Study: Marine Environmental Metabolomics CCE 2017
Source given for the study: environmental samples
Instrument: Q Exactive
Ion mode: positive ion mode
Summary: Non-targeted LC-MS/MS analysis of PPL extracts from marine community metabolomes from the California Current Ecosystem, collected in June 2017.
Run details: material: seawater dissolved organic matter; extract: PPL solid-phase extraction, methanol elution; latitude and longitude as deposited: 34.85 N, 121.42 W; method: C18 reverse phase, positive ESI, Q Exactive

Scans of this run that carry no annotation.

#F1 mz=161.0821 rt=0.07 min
79.0293 17%
92.0496 10%
93.0448 59%
95.0605 16%
96.0444 27%
119.0606 20%
120.0557 94%
121.0635 28%
134.0714 20%
161.0824 100%

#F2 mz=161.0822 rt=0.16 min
79.0294 11%
93.0448 57%
95.0605 18%
96.0445 23%
111.0555 11%
119.0605 20%
120.0557 89%
121.0636 29%
134.0715 18%
161.0825 100%

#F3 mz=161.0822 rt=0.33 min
79.0293 13%
92.0494 10%
93.0449 59%
95.0605 16%
96.0446 21%
119.0606 20%
120.0558 93%
121.0637 32%
134.0714 22%
161.0826 100%

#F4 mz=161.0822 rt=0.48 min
79.0294 12%
93.0449 56%
95.0605 17%
96.0445 25%
111.0555 10%
119.0606 19%
120.0558 83%
121.0636 26%
134.0715 19%
161.0826 100%

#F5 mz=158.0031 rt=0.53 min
78.9973 7%
97.0077 44%
106.9921 37%
116.9620 3%
125.0027 100%
134.9726 5%
148.0186 2%

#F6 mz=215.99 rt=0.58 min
84.0811 4%
86.0967 22%
126.0917 4%
157.0265 100%
168.0630 6%
171.1492 6%
180.0634 6%
192.9776 60%
198.0741 22%
210.9888 9%

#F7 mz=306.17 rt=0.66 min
84.0811 1%
87.0444 1%
96.0808 1%
98.0603 1%
130.0866 2%
206.1184 1%
262.1814 2%
274.1481 1%
288.1605 3%
306.1708 100%

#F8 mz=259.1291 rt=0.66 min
151.0869 1%
170.0814 1%
184.0845 13%
185.0922 3%
211.1079 1%
212.0792 3%
213.0873 7%
223.1083 5%
244.1056 24%
259.1289 100%

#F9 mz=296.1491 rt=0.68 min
88.0395 22%
149.0966 2%
151.0754 3%
178.0864 6%
194.1182 4%
218.1186 3%
236.1286 11%
238.1078 13%
254.1379 3%
296.1488 100%

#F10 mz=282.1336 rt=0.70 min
149.0962 7%
151.0755 10%
178.0864 14%
191.1070 6%
194.1180 12%
224.0924 13%
236.1286 29%
240.1236 6%
246.1320 6%
282.1341 100%

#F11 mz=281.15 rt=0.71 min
126.0552 3%
138.0548 2%
144.0656 2%
186.0764 3%
204.0871 4%
245.1288 21%
263.1032 2%
263.1394 22%
266.0877 2%
281.1497 100%

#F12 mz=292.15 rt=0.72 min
83.0494 35%
84.0446 40%
84.0808 35%
95.0494 34%
101.0407 49%
246.1129 46%
257.0110 44%
274.1443 100%
274.1830 37%
275.1040 41%

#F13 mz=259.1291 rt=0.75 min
105.1107 1%
151.0867 1%
170.0815 1%
184.0846 13%
185.0924 3%
212.0798 3%
213.0874 7%
223.1084 4%
244.1057 22%
259.1290 100%

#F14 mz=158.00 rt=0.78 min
78.9973 5%
84.9599 8%
97.0078 42%
102.9704 3%
106.9921 35%
125.0027 100%
148.0189 2%

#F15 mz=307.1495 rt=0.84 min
84.0446 35%
85.0287 27%
87.0442 21%
126.0553 23%
130.0502 21%
138.0550 23%
271.1292 32%
275.1245 33%
289.1407 48%
307.1528 100%

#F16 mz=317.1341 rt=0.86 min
84.0809 5%
129.1026 4%
198.1002 7%
199.1085 10%
224.0923 6%
227.1037 4%
242.0901 2%
258.1213 19%
302.1107 12%
317.1352 100%

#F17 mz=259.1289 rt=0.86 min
170.0814 1%
184.0845 12%
185.0923 3%
211.1081 1%
212.0795 3%
213.0873 7%
223.1082 4%
241.1182 1%
244.1056 22%
259.1290 100%

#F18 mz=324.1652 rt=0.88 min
87.0442 12%
98.0602 9%
116.0708 24%
130.0865 36%
146.0812 16%
160.0970 13%
274.1289 25%
292.1391 100%
306.1548 11%
324.1694 37%

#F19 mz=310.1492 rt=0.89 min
84.0446 13%
85.0285 10%
102.0551 34%
116.0707 37%
139.0393 9%
158.0816 12%
242.1029 12%
260.1133 39%
278.1235 100%
292.1396 25%

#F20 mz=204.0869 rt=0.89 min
84.0446 39%
96.0445 9%
97.0285 7%
98.0602 13%
126.0551 75%
138.0552 100%
144.0657 32%
168.0658 14%
186.0766 10%
204.0863 9%

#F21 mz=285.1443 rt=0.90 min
197.0924 12%
224.1161 6%
225.1245 6%
226.1316 5%
239.1033 9%
239.1397 6%
252.1108 9%
253.1183 2%
270.1211 14%
285.1444 100%

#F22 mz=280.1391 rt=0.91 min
104.0706 11%
144.0657 12%
146.0816 12%
152.0709 11%
170.0813 11%
191.0573 17%
212.0921 21%
230.1028 38%
248.1132 100%
262.1290 18%

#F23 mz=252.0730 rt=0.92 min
127.0391 19%
136.0620 34%
148.0615 4%
162.0778 60%
188.0565 15%
192.0518 31%
206.0674 16%
234.0618 19%
234.1124 4%
252.0722 100%

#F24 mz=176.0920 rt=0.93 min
84.0446 100%
102.0551 68%
106.9921 7%
116.0708 74%
125.0027 19%
144.0658 48%
144.1021 16%
158.0815 10%
159.0655 10%
176.0925 15%

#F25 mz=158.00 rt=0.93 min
78.9973 6%
97.0078 42%
98.0602 3%
106.9921 36%
125.0027 100%
148.0188 2%

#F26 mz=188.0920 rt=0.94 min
83.0494 36%
84.0446 100%
85.0286 80%
111.0443 83%
126.0552 67%
128.0708 100%
129.0548 29%
146.0814 21%
170.0815 31%
188.0922 36%

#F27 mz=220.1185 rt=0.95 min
83.0494 33%
85.0286 93%
110.0602 21%
111.0442 93%
126.0552 18%
128.0708 100%
129.0548 37%
146.0815 26%
170.0815 73%
188.0920 61%

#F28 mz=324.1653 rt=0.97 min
85.0287 9%
87.0443 15%
98.0602 11%
116.0708 20%
130.0865 69%
146.0814 49%
160.0977 9%
274.1284 31%
292.1392 100%
306.1542 27%

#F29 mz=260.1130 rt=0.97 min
136.0762 6%
152.0709 25%
154.0865 14%
160.0972 9%
182.0815 15%
186.0771 7%
200.0924 9%
214.1078 33%
224.0923 12%
260.1111 100%

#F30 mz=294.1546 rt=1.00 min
111.0443 13%
116.0710 12%
128.0707 20%
129.0549 11%
134.0815 12%
148.0970 23%
152.0708 9%
212.0926 9%
244.1184 36%
262.1288 100%

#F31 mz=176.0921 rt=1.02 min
84.0446 100%
97.0078 14%
106.9921 19%
116.0708 80%
125.0027 49%
144.0658 50%
144.1022 26%
158.0816 11%
159.0656 11%
176.0922 10%

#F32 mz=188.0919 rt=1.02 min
83.0494 32%
84.0446 100%
85.0286 63%
111.0442 55%
126.0552 29%
128.0708 57%
129.0547 19%
146.0814 16%
170.0815 25%
188.0924 28%

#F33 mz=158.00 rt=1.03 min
78.9973 6%
97.0078 43%
106.9921 36%
125.0027 100%
148.0188 2%

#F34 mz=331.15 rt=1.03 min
86.0966 3%
209.0928 4%
225.0884 3%
256.1059 16%
257.1135 12%
284.1015 4%
285.1093 6%
295.1304 3%
316.1265 26%
331.1507 100%

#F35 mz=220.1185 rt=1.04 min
83.0494 44%
84.0446 39%
85.0286 86%
110.0602 34%
111.0443 91%
126.0551 40%
128.0708 100%
129.0549 35%
170.0815 92%
188.0921 74%

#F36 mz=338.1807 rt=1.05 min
98.0604 23%
118.0863 20%
121.0284 22%
130.0868 27%
142.0864 20%
144.1021 25%
160.0970 100%
181.0502 19%
288.1444 18%
306.1542 77%

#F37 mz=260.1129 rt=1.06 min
136.0760 6%
152.0710 20%
154.0866 11%
160.0972 9%
182.0815 13%
186.0766 6%
200.0919 7%
214.1078 34%
224.0923 11%
260.1127 100%

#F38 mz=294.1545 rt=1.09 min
84.0810 17%
111.0442 11%
126.0551 10%
134.0601 13%
144.0661 13%
160.0965 14%
212.0918 14%
226.1077 13%
244.1183 32%
262.1288 100%

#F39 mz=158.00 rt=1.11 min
78.9973 6%
97.0078 42%
106.9921 35%
125.0027 100%
148.0187 2%

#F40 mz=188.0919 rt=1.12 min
83.0494 39%
84.0446 98%
86.0603 17%
110.0603 27%
111.0442 52%
126.0552 47%
128.0708 100%
146.0815 24%
170.0815 45%
188.0927 40%

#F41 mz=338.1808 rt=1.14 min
88.0757 19%
98.0601 28%
118.0866 39%
130.0865 29%
142.0860 16%
144.1021 30%
160.0972 100%
174.1126 20%
288.1442 25%
306.1544 76%

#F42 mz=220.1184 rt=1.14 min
83.0494 14%
84.0446 20%
110.0602 28%
111.0442 31%
126.0552 21%
128.0708 100%
146.0815 27%
170.0815 83%
188.0921 43%
188.1283 15%

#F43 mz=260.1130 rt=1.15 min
136.0759 6%
152.0709 21%
154.0865 12%
160.0971 11%
182.0815 13%
186.0764 6%
200.0919 7%
214.1077 34%
224.0922 11%
260.1127 100%

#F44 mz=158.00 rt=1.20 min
78.9973 6%
97.0078 44%
106.9921 36%
125.0027 100%
148.0186 2%

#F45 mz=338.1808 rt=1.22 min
88.0759 12%
98.0602 31%
102.0552 15%
118.0863 47%
130.0864 33%
142.0866 12%
144.1018 15%
160.0971 100%
306.1543 55%
320.1713 14%

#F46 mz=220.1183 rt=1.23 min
84.0446 11%
100.0759 10%
110.0602 19%
111.0442 25%
126.0552 12%
128.0707 100%
132.1022 9%
146.0813 23%
170.0814 87%
188.0919 33%

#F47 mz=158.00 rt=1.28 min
78.9973 6%
97.0078 43%
98.0602 3%
106.9921 35%
125.0027 100%
148.0187 2%

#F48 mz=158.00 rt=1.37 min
78.9973 6%
97.0078 43%
98.0602 3%
106.9921 36%
125.0027 100%
148.0187 2%

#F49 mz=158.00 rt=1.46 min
78.9972 5%
97.0077 43%
98.0601 2%
106.9920 34%
125.0026 100%
148.0186 2%

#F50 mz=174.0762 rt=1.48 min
86.0602 7%
88.0758 5%
96.0444 9%
100.0394 36%
114.0551 15%
128.0706 37%
132.0656 100%
142.0500 30%
156.0656 12%
174.0762 10%

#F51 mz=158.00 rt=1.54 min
78.9972 6%
97.0077 43%
98.0601 4%
106.9920 35%
125.0026 100%
148.0186 2%

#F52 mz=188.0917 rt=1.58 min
83.0493 21%
84.0446 53%
111.0442 41%
114.0551 29%
126.0551 28%
128.0707 100%
146.0813 54%
156.0656 28%
170.0814 31%
188.0919 23%

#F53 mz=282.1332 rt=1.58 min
149.0964 5%
151.0752 9%
178.0866 13%
194.1176 8%
218.1186 4%
224.0921 12%
236.1284 28%
240.1232 4%
264.1241 5%
282.1340 100%

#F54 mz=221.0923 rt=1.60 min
130.0651 16%
132.0445 8%
157.0767 8%
158.0603 32%
161.0960 3%
175.0869 100%
175.1120 3%
203.0819 11%
204.0658 4%
221.0932 48%

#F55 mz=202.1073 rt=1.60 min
75.0443 69%
84.0446 100%
85.0285 15%
98.0601 15%
99.0442 32%
110.0602 16%
125.0598 16%
126.0550 33%
142.0864 26%
202.1072 47%

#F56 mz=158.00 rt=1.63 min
78.9972 6%
97.0077 45%
98.0601 4%
106.9921 37%
125.0027 100%

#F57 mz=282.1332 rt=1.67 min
149.0963 8%
151.0757 7%
178.0863 13%
191.1068 6%
194.1178 11%
224.0922 13%
236.1283 27%
240.1235 5%
264.1239 3%
282.1339 100%

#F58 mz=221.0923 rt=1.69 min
130.0652 20%
132.0447 6%
157.0762 8%
158.0603 33%
175.0869 100%
175.1113 4%
203.0825 12%
203.1180 3%
204.0676 4%
221.0937 41%

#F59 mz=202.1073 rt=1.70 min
75.0444 60%
84.0446 100%
85.0285 23%
98.0602 26%
99.0442 35%
111.0441 19%
126.0551 42%
140.0708 26%
142.0863 30%
202.1073 45%

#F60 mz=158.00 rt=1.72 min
78.9973 6%
97.0077 43%
98.0601 3%
106.9920 35%
125.0026 100%
148.0185 2%

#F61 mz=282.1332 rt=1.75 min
105.0698 4%
149.0963 6%
151.0756 10%
178.0864 15%
191.1064 5%
194.1176 10%
224.0922 12%
236.1282 30%
240.1232 6%
282.1339 100%

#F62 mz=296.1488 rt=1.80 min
88.0394 19%
136.0617 3%
151.0759 3%
160.0760 3%
178.0865 6%
194.1179 4%
236.1283 13%
238.1076 11%
254.1371 3%
296.1492 100%

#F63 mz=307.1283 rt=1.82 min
161.0460 72%
193.0722 100%
263.1025 3%
291.0970 7%
291.1324 6%
292.1187 2%

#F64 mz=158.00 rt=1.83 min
78.9972 6%
97.0077 43%
98.0601 2%
106.9921 37%
125.0027 100%
148.0186 2%
158.0030 2%

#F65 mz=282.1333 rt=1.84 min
149.0964 8%
151.0755 9%
160.0758 4%
178.0864 14%
191.1069 6%
194.1179 10%
224.0922 13%
236.1284 28%
240.1233 5%
282.1338 100%

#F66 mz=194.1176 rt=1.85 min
107.0493 2%
121.0887 2%
135.0442 26%
147.1170 3%
166.0864 2%
170.9730 1%
176.0703 2%
176.1066 2%
177.1037 2%
194.1177 100%

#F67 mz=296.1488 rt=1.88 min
88.0395 24%
149.0962 3%
151.0756 4%
178.0864 7%
187.0609 3%
194.1179 4%
236.1286 12%
238.1076 15%
254.1378 4%
296.1494 100%

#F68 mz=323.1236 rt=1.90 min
85.0285 6%
111.0438 7%
259.1037 6%
261.1229 7%
277.1175 11%
287.1028 11%
305.1124 30%
305.1475 10%
306.0938 9%
323.1238 100%

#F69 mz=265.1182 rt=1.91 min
84.0811 5%
219.1138 5%
220.0974 5%
221.1291 10%
229.0986 6%
247.1083 20%
247.1432 6%
248.0915 7%
248.1295 6%
265.1199 100%

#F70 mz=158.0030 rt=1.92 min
78.9972 6%
97.0077 43%
106.9921 35%
125.0027 100%
148.0186 2%

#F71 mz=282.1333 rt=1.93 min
149.0963 8%
151.0755 9%
160.0758 4%
178.0864 14%
191.1068 6%
194.1177 10%
224.0921 14%
236.1284 29%
240.1231 6%
282.1335 100%

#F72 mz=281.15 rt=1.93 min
122.0713 2%
123.0793 7%
136.0758 9%
182.0818 2%
235.1085 2%
236.0930 2%
245.1290 21%
263.1027 5%
263.1390 21%
281.1501 100%

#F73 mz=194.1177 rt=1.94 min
107.0493 2%
121.0888 2%
135.0442 30%
147.1170 4%
148.1122 2%
166.0865 3%
170.9738 2%
176.0701 1%
176.1068 4%
194.1177 100%

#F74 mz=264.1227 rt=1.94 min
84.0447 3%
111.0442 2%
126.0551 6%
128.0706 4%
196.0973 6%
214.1073 4%
218.1182 5%
232.1179 4%
246.1116 16%
264.1237 100%

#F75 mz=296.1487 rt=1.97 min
88.0394 25%
149.0963 4%
151.0755 3%
178.0864 7%
191.1070 3%
194.1177 4%
218.1177 3%
236.1284 11%
238.1077 16%
296.1492 100%

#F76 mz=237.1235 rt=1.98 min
120.0809 56%
122.0599 4%
135.0805 4%
177.0908 5%
191.1067 6%
205.0973 4%
219.0803 7%
219.1123 15%
220.0976 5%
237.1241 100%

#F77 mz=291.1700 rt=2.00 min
138.0555 3%
202.1237 4%
247.1447 5%
255.0769 6%
255.1503 4%
273.0886 16%
273.1239 8%
273.1597 100%
291.1714 93%

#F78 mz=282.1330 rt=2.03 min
149.0964 9%
151.0756 10%
178.0865 15%
191.1073 6%
194.1178 11%
224.0923 13%
236.1284 28%
240.1239 5%
246.1320 6%
282.1340 100%

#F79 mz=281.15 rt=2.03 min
136.0759 13%
162.0407 1%
221.0920 2%
235.1106 2%
245.1289 24%
263.1027 3%
263.1389 22%
264.0867 1%
264.1226 2%
281.1494 100%

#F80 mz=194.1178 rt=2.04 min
107.0495 2%
135.0442 33%
147.1171 7%
148.1123 2%
162.0550 2%
162.0914 2%
166.0866 3%
176.0703 3%
176.1073 8%
194.1179 100%

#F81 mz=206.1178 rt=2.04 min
85.0650 8%
88.0756 3%
113.0599 22%
145.0889 2%
160.0759 2%
160.1120 4%
162.0917 2%
178.1228 3%
188.1063 6%
206.1177 100%

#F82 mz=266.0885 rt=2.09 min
113.0234 8%
127.0389 5%
136.0620 34%
162.0779 52%
188.0570 38%
206.0675 42%
220.0809 9%
248.0721 10%
248.1289 7%
266.0872 100%

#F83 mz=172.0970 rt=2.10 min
85.0650 11%
96.0445 66%
98.0602 8%
110.0603 10%
112.0759 17%
113.0599 51%
130.9666 8%
148.9773 21%
154.0865 28%
172.0972 100%

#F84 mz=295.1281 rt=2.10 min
86.0968 5%
232.0978 5%
233.1299 6%
249.1253 8%
259.1069 6%
263.1018 10%
277.0816 5%
277.1184 30%
278.1020 7%
295.1290 100%

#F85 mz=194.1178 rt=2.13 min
86.0966 3%
107.0491 2%
134.0966 1%
135.0443 34%
142.9785 1%
148.1124 5%
162.0915 2%
166.0862 2%
176.1072 9%
194.1180 100%

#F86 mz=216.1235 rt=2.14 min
98.0602 38%
113.0599 16%
124.0760 11%
125.0599 13%
140.0708 34%
156.1022 18%
166.0865 11%
184.0968 12%
198.0761 12%
216.1244 100%

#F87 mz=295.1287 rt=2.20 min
231.1134 5%
232.0975 5%
233.1302 7%
249.1232 9%
250.1073 7%
263.1033 10%
277.1182 27%
277.1533 5%
278.1045 6%
295.1294 100%

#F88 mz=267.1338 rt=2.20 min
138.0914 6%
151.0757 3%
221.1313 8%
222.1134 5%
231.1127 5%
235.1095 3%
249.0908 7%
249.1246 26%
250.1067 6%
267.1348 100%

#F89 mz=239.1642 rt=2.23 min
89.0599 40%
109.1014 17%
133.0860 18%
139.0756 42%
153.0911 15%
189.1276 20%
221.0948 13%
221.1296 16%
221.1544 34%
239.1650 100%

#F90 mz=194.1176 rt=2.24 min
86.0967 3%
107.0494 3%
124.0507 8%
135.0443 39%
148.1122 4%
162.0916 4%
166.0866 3%
170.9740 2%
176.1072 14%
194.1176 100%

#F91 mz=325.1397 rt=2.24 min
247.1074 6%
261.1256 9%
265.1166 6%
275.1035 7%
279.1331 15%
289.1178 11%
307.0912 12%
307.1288 46%
308.1092 10%
325.1400 100%

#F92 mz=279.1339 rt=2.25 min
111.0442 3%
170.0811 7%
202.1076 6%
216.1023 5%
233.1281 3%
247.1075 4%
261.0874 4%
261.1237 18%
262.1070 7%
279.1352 100%

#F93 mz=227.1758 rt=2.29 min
79.0545 2%
96.0809 20%
97.0649 1%
113.1075 4%
114.0916 14%
115.0756 1%
209.1652 22%
227.1759 100%

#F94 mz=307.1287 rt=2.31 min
85.0286 8%
231.1133 4%
245.1306 5%
247.1080 4%
261.1231 8%
263.1403 6%
275.1022 8%
289.0815 4%
289.1187 20%
307.1297 100%

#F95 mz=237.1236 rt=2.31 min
136.0758 2%
177.1030 5%
191.1189 7%
192.1021 3%
193.0978 4%
205.0987 5%
219.0801 4%
219.1139 12%
219.1499 2%
237.1240 100%

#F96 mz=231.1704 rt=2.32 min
86.0967 100%
118.0863 3%
132.1023 6%
171.1136 2%
185.1649 5%
231.1713 9%

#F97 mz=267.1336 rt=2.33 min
124.0759 11%
136.0759 7%
138.0918 8%
222.1491 10%
231.1145 7%
235.1445 12%
249.0911 7%
249.1248 24%
250.1064 7%
267.1349 100%

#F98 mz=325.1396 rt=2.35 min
261.1244 10%
262.1061 8%
279.1331 20%
280.1153 9%
289.1166 14%
293.1136 9%
307.0899 10%
307.1285 45%
308.1128 15%
325.1395 100%

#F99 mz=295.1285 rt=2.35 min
161.0968 4%
231.1128 11%
249.0664 5%
249.1234 10%
259.1075 7%
263.1028 5%
277.1183 37%
277.1525 5%
278.0988 6%
295.1290 100%

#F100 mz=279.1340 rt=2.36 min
124.0764 3%
127.0392 3%
149.0236 2%
229.0984 3%
233.1321 3%
247.1083 4%
261.0869 4%
261.1235 14%
262.1061 4%
279.1352 100%
